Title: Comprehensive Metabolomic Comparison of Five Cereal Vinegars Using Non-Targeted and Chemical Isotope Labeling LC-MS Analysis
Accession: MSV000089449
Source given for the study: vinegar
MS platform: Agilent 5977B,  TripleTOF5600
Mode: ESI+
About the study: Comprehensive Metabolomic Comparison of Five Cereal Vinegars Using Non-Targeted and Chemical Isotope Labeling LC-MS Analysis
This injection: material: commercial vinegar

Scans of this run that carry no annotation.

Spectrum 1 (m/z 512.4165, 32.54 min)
mz         I %
512.422    98
495.383    100
495.321    8
340.147    13
327.185    62
301.264    24
257.256    6
221.138    26
177.110    53
133.087    12
89.058     59
87.045     3
71.087     9

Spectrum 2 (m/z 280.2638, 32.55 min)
mz         I %
202.046    31
201.049    22
155.091    6
150.026    97
149.024    100
122.036    4
122.030    8
121.026    12
94.038     8
93.033     9
81.071     5
81.036     5
77.041     6
69.075     10
65.040     10
57.073     4

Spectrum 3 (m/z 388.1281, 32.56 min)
mz         I %
371.099    20
355.069    62
355.045    10
281.051    11
266.998    100
265.035    4
265.020    10
250.963    34
248.991    11
248.975    5
241.175    3
191.003    4
178.959    10
133.007    7
101.058    4
73.049     28

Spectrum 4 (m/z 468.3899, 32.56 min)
mz         I %
451.376    29
451.354    100
283.181    23
283.163    14
195.121    15
177.113    52
133.089    29
133.080    6
89.058     18
71.088     14
57.074     8

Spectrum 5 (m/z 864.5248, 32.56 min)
mz         I %
847.529    64
743.410    80
699.405    39
329.206    27
329.191    100
251.148    23
177.115    39
133.085    17

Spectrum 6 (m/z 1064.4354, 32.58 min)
mz         I %
1064.441   100
711.264    4
625.218    5

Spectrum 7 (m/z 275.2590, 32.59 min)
mz         I %
202.057    100
202.045    88
201.053    12
71.089     21

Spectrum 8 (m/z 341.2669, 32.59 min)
mz         I %
341.270    100
233.037    22
229.048    18
175.011    6
167.084    4
165.065    6
152.060    34
91.055     7

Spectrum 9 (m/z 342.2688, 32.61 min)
mz         I %
230.054    25
229.107    25
152.051    100
91.057     15

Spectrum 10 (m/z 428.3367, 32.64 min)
mz         I %
319.317    24
284.293    91
256.274    65
256.250    100
227.206    61
199.168    19
95.089     26

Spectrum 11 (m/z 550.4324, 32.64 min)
mz         I %
418.319    100
171.126    48
78.990     11

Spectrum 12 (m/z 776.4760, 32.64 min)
mz         I %
759.455    100
759.431    25
655.397    23
359.204    34
329.207    25
225.131    34
177.111    6
133.084    5
121.066    20
105.074    22

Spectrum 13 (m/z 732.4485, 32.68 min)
mz         I %
732.438    100
715.448    14
715.415    39
611.393    14
611.362    33
611.336    5
547.327    12
507.299    35
507.270    8
373.214    6
329.202    4
269.169    5
253.161    11
251.146    2
225.130    2
225.120    6
221.140    3
177.109    3
133.086    2
105.069    7
89.064     6
71.092     2

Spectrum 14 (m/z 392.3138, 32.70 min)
mz         I %
262.174    11
167.036    5
150.026    43
149.023    100
122.031    4
121.029    4

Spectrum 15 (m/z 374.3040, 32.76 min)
mz         I %
374.306    100
358.072    38
358.055    19
329.204    8
284.057    11
275.210    5
270.009    6
269.993    39
268.998    32
268.016    11
268.000    11
266.997    7
253.973    7
253.960    14
252.984    5
252.958    30
251.994    17
250.983    7
249.991    3
174.016    4
75.044     5
73.049     19

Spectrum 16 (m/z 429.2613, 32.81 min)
mz         I %
429.265    100
338.339    15
317.136    13
301.143    2
169.111    2

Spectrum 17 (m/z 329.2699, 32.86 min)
mz         I %
287.234    4
229.104    8
174.993    43
98.985     100
80.971     14
75.028     7
73.045     9

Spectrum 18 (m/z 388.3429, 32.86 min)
mz         I %
371.112    3
355.070    92
285.014    5
281.052    18
268.982    6
266.998    100
265.019    14
250.966    43
248.992    15
222.931    6
207.026    5
205.014    6
149.045    4
133.014    5
129.058    7
101.058    4
73.048     30

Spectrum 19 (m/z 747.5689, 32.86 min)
mz         I %
747.569    100
548.352    9
548.325    19
547.353    7
547.320    9
460.292    2
265.170    5
178.116    3
133.094    1
133.077    2
89.062     2

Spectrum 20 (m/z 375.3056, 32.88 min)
mz         I %
375.302    100
359.048    11
285.059    5
285.044    4
270.995    35
270.009    2
269.006    11
268.992    19
254.967    3
254.947    9
253.968    3
252.969    17
207.168    2
201.049    5
151.044    3
102.131    4
75.043     2
73.048     10
57.071     2

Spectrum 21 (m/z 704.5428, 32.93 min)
mz         I %
704.543    100
505.305    12
504.321    7
504.300    3
448.328    1
223.150    2
133.085    4
89.064     4

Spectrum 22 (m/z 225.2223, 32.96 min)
mz         I %
209.039    7
209.027    42
192.998    100
192.008    25
191.021    13
182.085    10
169.082    16
166.067    9
164.964    37
138.966    30
120.998    5
120.991    8
77.039     11

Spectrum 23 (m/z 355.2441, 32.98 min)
mz         I %
355.242    100
295.886    6
272.878    13
267.925    6
267.003    32
266.991    17
265.073    5
258.864    20
254.877    15
250.972    23
243.056    9
229.036    10
222.935    9
200.859    14
178.965    6
168.872    21
166.066    4
165.073    18
152.059    12
91.056     8
73.053     5
73.047     8

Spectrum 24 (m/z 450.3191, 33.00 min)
mz         I %
450.323    100
404.333    10
360.327    26
358.298    23
144.073    2
81.075     3

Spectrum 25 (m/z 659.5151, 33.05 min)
mz         I %
659.514    100
642.504    5
642.445    4
460.275    24
459.279    17
416.261    1
415.263    1
372.238    1
353.226    2
265.171    1
221.135    1
178.116    1
178.107    2
177.111    6
134.090    2
133.086    8
90.064     1
89.059     8

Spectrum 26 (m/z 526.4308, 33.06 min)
mz         I %
526.426    58
509.395    9
327.230    4
327.199    100
283.173    10
239.147    8
221.138    7
177.111    12
133.086    35
89.061     21

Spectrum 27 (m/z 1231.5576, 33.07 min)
mz         I %
413.187    48
345.162    15
259.124    60
241.098    100
155.075    46
155.067    30
69.036     13

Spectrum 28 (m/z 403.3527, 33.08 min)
mz         I %
385.088    100
385.065    19
368.056    6
313.106    17
295.087    11
295.076    31
259.147    13
240.078    15
217.031    5
185.079    94
157.019    8
157.012    31
139.002    64
129.018    94
111.010    19
111.003    7

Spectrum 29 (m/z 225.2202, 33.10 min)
mz         I %
209.034    81
209.020    13
197.094    11
192.999    100
182.085    5
182.078    8
181.071    8
178.987    19
177.066    8
167.075    10
166.980    8
166.077    10
164.967    28
162.949    18
133.012    13
83.085     7
77.041     23
73.047     8
68.938     8
55.058     4

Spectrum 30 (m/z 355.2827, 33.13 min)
mz         I %
355.287    100
285.010    15
266.996    64
254.868    21
250.975    3
250.962    3
229.026    3
165.074    3
165.062    11
73.049     21
